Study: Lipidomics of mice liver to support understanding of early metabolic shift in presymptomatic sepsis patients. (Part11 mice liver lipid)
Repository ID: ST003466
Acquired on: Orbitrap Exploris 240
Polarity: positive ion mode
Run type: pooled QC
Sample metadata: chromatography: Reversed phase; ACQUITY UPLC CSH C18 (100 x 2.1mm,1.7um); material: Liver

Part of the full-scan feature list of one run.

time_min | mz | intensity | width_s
5.73 | 820.282 | 5.5e5 | 14
5.73 | 818.241 | 4.4e5 | 5
5.73 | 894.257 | 4.1e5 | 6
5.73 | 438.379 | 3.5e5 | 10
5.74 | 202.078 | 4.2e6 | 8
5.74 | 299.062 | 1.0e6 | 6
5.74 | 728.230 | 9.9e5 | 8
5.74 | 729.229 | 7.5e5 | 8
5.74 | 841.154 | 7.3e5 | 6
5.74 | 752.520 | 5.2e5 | 6
5.74 | 822.147 | 4.5e5 | 6
5.74 | 987.215 | 3.9e5 | 7
5.75 | 801.162 | 2.5e6 | 6
5.75 | 862.216 | 7.0e5 | 4
5.75 | 712.198 | 7.0e5 | 7
5.75 | 843.152 | 5.3e5 | 6
5.76 | 986.215 | 3.7e5 | 7
5.77 | 857.129 | 1.2e6 | 7
5.77 | 707.112 | 6.3e5 | 9
5.77 | 842.153 | 5.8e5 | 7
5.77 | 892.262 | 3.7e5 | 7
5.78 | 669.156 | 1.6e6 | 9
5.78 | 709.109 | 3.8e5 | 7
5.79 | 938.211 | 1.3e6 | 6
5.81 | 939.211 | 1.3e6 | 6
5.81 | 910.219 | 1.1e6 | 12
5.81 | 708.111 | 4.4e5 | 8
5.81 | 700.196 | 3.9e5 | 10
5.82 | 933.127 | 3.0e6 | 7
5.82 | 877.160 | 1.7e6 | 5
5.82 | 880.160 | 6.4e5 | 6
5.82 | 926.207 | 4.4e5 | 4
5.83 | 954.244 | 4.4e6 | 7
5.83 | 917.150 | 2.5e6 | 6
5.83 | 788.269 | 1.8e6 | 6
5.83 | 520.140 | 3.8e5 | 8
5.84 | 689.560 | 1.1e6 | 6
5.84 | 850.252 | 7.9e5 | 5
5.84 | 640.232 | 6.9e5 | 9
5.85 | 355.070 | 1.4e6 | 7
5.85 | 627.148 | 9.2e5 | 5
5.85 | 627.161 | 5.0e5 | 6
5.85 | 652.232 | 4.2e5 | 5
5.86 | 445.120 | 3.1e6 | 7
5.86 | 668.263 | 1.4e6 | 6
5.86 | 647.144 | 1.2e6 | 5
5.86 | 627.283 | 8.7e5 | 6
5.86 | 810.527 | 5.0e5 | 10
5.86 | 642.229 | 4.5e5 | 5
5.86 | 429.089 | 4.2e5 | 6
5.86 | 631.172 | 3.5e5 | 4
5.87 | 832.294 | 1.1e6 | 7
5.87 | 519.139 | 6.6e5 | 7
5.87 | 781.187 | 4.7e5 | 6
5.87 | 798.163 | 4.5e5 | 5
5.87 | 653.230 | 4.1e5 | 6
5.88 | 878.574 | 1.5e6 | 7
5.88 | 797.163 | 4.6e5 | 6
5.89 | 861.551 | 3.9e5 | 7
5.90 | 792.553 | 4.8e6 | 8
5.90 | 883.530 | 3.9e5 | 6
5.95 | 818.241 | 3.1e6 | 5
5.95 | 746.153 | 1.4e6 | 6
5.95 | 926.252 | 8.7e5 | 10
5.96 | 783.110 | 3.9e6 | 6
5.96 | 804.226 | 3.7e6 | 6
5.96 | 778.536 | 2.7e6 | 10
5.96 | 767.135 | 2.0e6 | 6
5.96 | 745.154 | 1.5e6 | 6
5.96 | 788.197 | 5.7e5 | 5
5.96 | 776.196 | 4.6e5 | 4
5.96 | 698.274 | 4.5e5 | 7
5.98 | 577.127 | 4.4e5 | 6
6.00 | 1001.269 | 7.1e5 | 7
6.01 | 1000.268 | 6.9e5 | 7
6.01 | 1000.195 | 5.8e5 | 6
6.02 | 972.164 | 1.3e6 | 7
6.02 | 1028.227 | 5.4e5 | 5
6.04 | 730.245 | 3.2e6 | 4
6.04 | 856.585 | 1.7e6 | 7
6.04 | 744.260 | 1.6e6 | 10
6.04 | 388.394 | 1.1e6 | 77
6.04 | 669.155 | 6.2e5 | 3
6.04 | 747.261 | 3.7e5 | 4
6.05 | 597.135 | 3.7e6 | 5
6.05 | 723.143 | 3.7e6 | 5
6.05 | 828.552 | 3.4e6 | 6
6.05 | 802.536 | 1.2e6 | 5
6.05 | 707.169 | 6.6e5 | 3
6.05 | 728.232 | 5.7e5 | 2
6.05 | 580.106 | 5.6e5 | 3
6.05 | 708.170 | 5.1e5 | 3
6.07 | 596.137 | 5.4e6 | 5
6.11 | 269.978 | 1.9e6 | 6
6.11 | 503.107 | 1.8e6 | 8
6.12 | 864.266 | 4.7e6 | 9
6.12 | 876.265 | 4.3e6 | 7
6.12 | 835.230 | 3.2e6 | 6
6.12 | 223.064 | 2.7e6 | 8
6.12 | 818.568 | 2.2e6 | 9
6.12 | 897.298 | 2.1e6 | 10
6.13 | 429.089 | 5.5e6 | 5
6.13 | 372.102 | 4.6e6 | 5
6.13 | 836.229 | 3.1e6 | 3
6.13 | 281.051 | 2.3e6 | 9
6.13 | 227.450 | 2.3e6 | 8
6.13 | 248.059 | 2.2e6 | 7
6.13 | 341.018 | 2.0e6 | 5
6.13 | 415.037 | 1.6e6 | 8
6.14 | 891.276 | 5.5e6 | 6
6.14 | 212.566 | 4.7e6 | 8
6.14 | 308.026 | 4.2e6 | 8
6.14 | 212.816 | 3.2e6 | 7
6.14 | 901.261 | 2.8e6 | 8
6.14 | 213.065 | 2.7e6 | 8
6.14 | 286.009 | 2.4e6 | 3
6.14 | 213.315 | 2.0e6 | 8
6.14 | 212.809 | 2.0e6 | 8
6.14 | 212.559 | 1.9e6 | 8
6.15 | 877.262 | 5.6e6 | 9
6.15 | 463.131 | 2.8e6 | 5
6.15 | 297.083 | 2.7e6 | 6
6.15 | 227.022 | 2.6e6 | 8
6.15 | 389.112 | 1.9e6 | 7
6.16 | 884.280 | 3.4e6 | 9
6.18 | 203.081 | 3.7e6 | 8
6.18 | 832.584 | 2.4e6 | 10
6.18 | 876.176 | 2.0e6 | 5
6.18 | 762.507 | 1.9e6 | 5
6.23 | 564.251 | 4.5e6 | 7
6.23 | 850.335 | 3.4e6 | 3
6.23 | 565.252 | 3.0e6 | 6
6.23 | 520.140 | 2.5e6 | 7
6.24 | 654.247 | 2.9e6 | 3
6.24 | 610.190 | 1.8e6 | 6
6.25 | 519.139 | 4.2e6 | 7
6.25 | 609.188 | 2.6e6 | 6
6.25 | 717.229 | 6.2e5 | 8
6.25 | 504.108 | 6.0e5 | 5
6.25 | 505.106 | 4.5e5 | 3
6.26 | 708.170 | 3.1e6 | 8
6.26 | 734.242 | 2.6e6 | 8
6.26 | 709.168 | 2.4e6 | 8
6.26 | 726.141 | 2.2e6 | 8
6.26 | 611.188 | 1.2e6 | 5
6.26 | 769.140 | 9.8e5 | 6
6.26 | 718.228 | 6.2e5 | 7
6.26 | 759.562 | 5.3e5 | 7
6.27 | 582.473 | 9.3e5 | 5
6.27 | 778.536 | 6.0e5 | 7
6.28 | 758.276 | 3.7e6 | 6
6.28 | 563.074 | 3.4e6 | 7
6.28 | 475.004 | 1.2e6 | 5
6.28 | 727.234 | 1.2e6 | 6
6.28 | 477.001 | 4.1e5 | 6
6.29 | 725.141 | 5.0e6 | 8
6.29 | 707.169 | 4.0e6 | 8
6.29 | 728.231 | 2.9e6 | 7
6.29 | 579.106 | 2.9e6 | 6
6.29 | 637.184 | 9.4e5 | 5
6.29 | 655.195 | 7.7e5 | 4
6.29 | 612.163 | 5.9e5 | 7
6.29 | 830.568 | 5.3e5 | 5
6.29 | 667.179 | 4.4e5 | 5
6.30 | 724.144 | 5.3e6 | 8
6.30 | 716.230 | 1.0e6 | 8
6.30 | 748.257 | 9.7e5 | 7
6.30 | 823.170 | 8.3e5 | 14
6.30 | 872.538 | 6.0e5 | 6
6.30 | 873.547 | 5.8e5 | 5
6.30 | 711.167 | 5.6e5 | 7
6.31 | 866.523 | 1.1e6 | 7
6.31 | 890.575 | 7.6e5 | 8
6.31 | 788.522 | 6.8e5 | 13
6.31 | 740.546 | 5.5e5 | 6
6.31 | 410.762 | 4.4e5 | 7
6.31 | 809.580 | 4.4e5 | 7
6.31 | 904.590 | 4.3e5 | 3
6.32 | 698.499 | 5.6e6 | 6
6.32 | 819.172 | 5.3e6 | 7
6.32 | 754.561 | 4.2e6 | 6
6.32 | 969.260 | 1.9e6 | 8
6.32 | 801.162 | 1.8e6 | 7
6.32 | 729.121 | 1.5e6 | 5
6.32 | 750.507 | 1.2e6 | 6
6.32 | 820.526 | 1.1e6 | 6
6.32 | 927.251 | 6.1e5 | 5
6.32 | 877.161 | 4.3e5 | 6
6.32 | 878.163 | 4.2e5 | 5
6.32 | 805.159 | 3.8e5 | 3
6.34 | 768.554 | 5.1e6 | 6
6.34 | 968.260 | 1.7e6 | 8
6.34 | 726.530 | 1.2e6 | 6
6.34 | 943.227 | 1.2e6 | 7
6.34 | 933.125 | 5.7e5 | 6
6.34 | 863.214 | 4.5e5 | 5
6.34 | 824.169 | 4.0e5 | 12
6.35 | 841.154 | 1.5e6 | 11
6.35 | 857.129 | 1.2e6 | 12
6.35 | 858.130 | 1.1e6 | 6
